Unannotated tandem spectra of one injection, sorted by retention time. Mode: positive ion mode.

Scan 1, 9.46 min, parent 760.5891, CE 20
86.096,1
184.074,100
184.162,1
185.077,1
760.590,91

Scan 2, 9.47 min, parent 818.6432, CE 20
184.074,20
760.590,100
761.591,11

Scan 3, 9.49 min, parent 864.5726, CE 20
86.097,6
126.089,1
577.520,4
599.499,2
723.492,7
724.501,2
756.548,1
782.569,100
783.570,15
864.572,30

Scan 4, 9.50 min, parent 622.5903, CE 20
59.061,100
103.039,1
519.197,1
546.524,2

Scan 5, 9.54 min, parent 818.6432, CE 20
184.074,21
760.590,100
761.592,8

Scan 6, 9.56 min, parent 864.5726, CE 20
46.942,2
86.097,5
89.059,4
146.982,6
202.177,3
599.497,6
723.494,8
782.568,100
783.571,24
783.914,1
798.542,2
864.569,28

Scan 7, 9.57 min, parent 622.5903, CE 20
42.035,1
59.061,100
437.196,1

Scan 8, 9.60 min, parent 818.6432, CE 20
184.073,24
760.587,100
761.587,11

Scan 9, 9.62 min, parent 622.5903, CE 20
59.061,100
106.967,1

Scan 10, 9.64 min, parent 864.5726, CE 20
86.096,2
104.110,2
146.982,2
412.282,2
489.176,3
590.027,3
599.496,3
675.929,2
679.570,2
723.487,12
723.535,5
779.612,2
781.376,1
782.566,100
783.564,12
783.729,1
799.121,1
864.567,52

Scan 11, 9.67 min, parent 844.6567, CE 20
86.096,1
87.044,1
184.073,26
786.600,100
787.601,13
788.154,1

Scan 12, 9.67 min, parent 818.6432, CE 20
184.073,28
760.484,1
760.586,100
761.587,9

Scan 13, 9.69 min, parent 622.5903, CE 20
59.061,100

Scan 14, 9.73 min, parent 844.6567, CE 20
184.073,35
739.728,1
786.600,100
787.602,10

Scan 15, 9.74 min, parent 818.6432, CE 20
184.073,42
185.073,2
760.521,2
760.584,100
761.590,8

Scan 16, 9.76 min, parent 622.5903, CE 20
42.033,1
59.061,100
326.975,2
367.337,2

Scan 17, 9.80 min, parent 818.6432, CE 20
104.107,1
184.072,28
626.592,3
656.710,1
760.585,100
761.589,11
808.575,1

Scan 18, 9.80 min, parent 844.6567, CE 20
59.060,3
80.953,1
86.096,2
110.096,2
125.002,2
167.974,1
182.162,1
184.073,41
762.497,2
786.601,100
786.701,2
787.603,17

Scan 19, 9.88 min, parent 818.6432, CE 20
184.072,58
518.881,1
552.936,1
556.957,2
584.893,2
633.562,1
663.453,1
678.553,1
703.194,4
758.478,1
760.585,100
761.085,1
761.585,19

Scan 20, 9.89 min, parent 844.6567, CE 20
89.047,2
182.162,6
184.073,59
522.359,2
546.343,2
568.891,2
616.873,2
721.132,2
762.502,11
763.503,3
780.868,1
786.599,100
787.603,28
801.009,3
808.565,4

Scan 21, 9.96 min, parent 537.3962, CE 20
59.061,11
87.043,3
97.065,4
247.110,5
281.298,4
291.949,5
299.306,5
339.936,5
369.208,4
372.884,5
435.027,3
455.133,4
490.493,4
502.335,5
521.882,1
537.393,100

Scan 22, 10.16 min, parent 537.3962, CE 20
59.060,7
64.977,2
105.074,2
179.107,1
281.292,6
282.279,9
480.255,3
537.394,100

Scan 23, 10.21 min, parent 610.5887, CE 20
45.033,3
59.061,100
60.058,1
133.084,4
373.012,2
494.791,2
521.367,3
593.554,3

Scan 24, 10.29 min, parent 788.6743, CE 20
59.061,100
184.075,8
185.075,5
186.077,1
367.320,4
456.224,2
550.556,2
568.567,16
569.563,2
589.555,1
591.572,1
612.924,1
730.616,2
731.628,1
788.664,5

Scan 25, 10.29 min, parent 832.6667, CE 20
59.062,2
184.072,13
381.405,1
385.278,1
624.892,2
699.346,2
771.921,1
774.599,9
816.649,1
832.664,100

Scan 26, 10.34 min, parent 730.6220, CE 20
59.062,6
184.075,3
202.118,1
284.293,7
285.294,2
302.309,5
532.539,3
543.398,1
550.553,28
550.772,1
551.564,2
566.989,2
568.566,100
569.480,3
569.569,12
570.337,1
581.001,2
730.613,2

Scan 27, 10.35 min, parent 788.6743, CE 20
59.060,100
184.071,8
185.076,5
186.078,7
299.289,5
341.302,4
353.222,4
367.320,1
419.256,2
527.973,2
533.546,1
568.561,16
568.584,6
569.571,2
570.442,3
591.573,6
603.539,9
604.528,4
608.903,3
609.570,4
641.756,3
730.602,2
788.672,7

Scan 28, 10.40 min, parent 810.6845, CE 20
45.035,8
97.106,4
184.076,5
185.868,12
198.116,10
221.086,8
252.275,4
264.266,30
273.218,11
282.279,4
293.169,5
307.706,2
321.181,5
331.335,4
366.375,2
444.334,6
601.607,6
612.610,16
613.614,2
630.617,51
631.621,9
648.629,7
687.842,4
748.025,2
792.674,100
793.681,18
794.508,2
810.680,3

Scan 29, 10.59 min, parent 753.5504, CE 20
59.062,3
284.189,4
396.934,6
497.307,10
573.344,2
613.760,1
753.548,100

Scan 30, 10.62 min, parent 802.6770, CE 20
267.213,2
284.291,4
356.351,4
464.360,5
603.521,6
610.724,3
622.618,29
623.270,2
623.617,13
640.626,100
641.629,25
741.028,3
742.717,3
744.547,8

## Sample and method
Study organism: Mesocricetus auratus
MS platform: Agilent 6545 QTOF
Study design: Untargeted lipidomics of Syrian hamster brain across hibernation stages: torpor, arousal and euthermic control. The study uses iterative MS/MS to annotate brain lipids and re-identify a methylated lysophosphatidic acid that increases in torpor.
Sample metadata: chromatography: Reversed phase; Agilent InfinityLab Poroshell 120 EC-C18 (100 x 3mm,2.7um); material: Brain
Title: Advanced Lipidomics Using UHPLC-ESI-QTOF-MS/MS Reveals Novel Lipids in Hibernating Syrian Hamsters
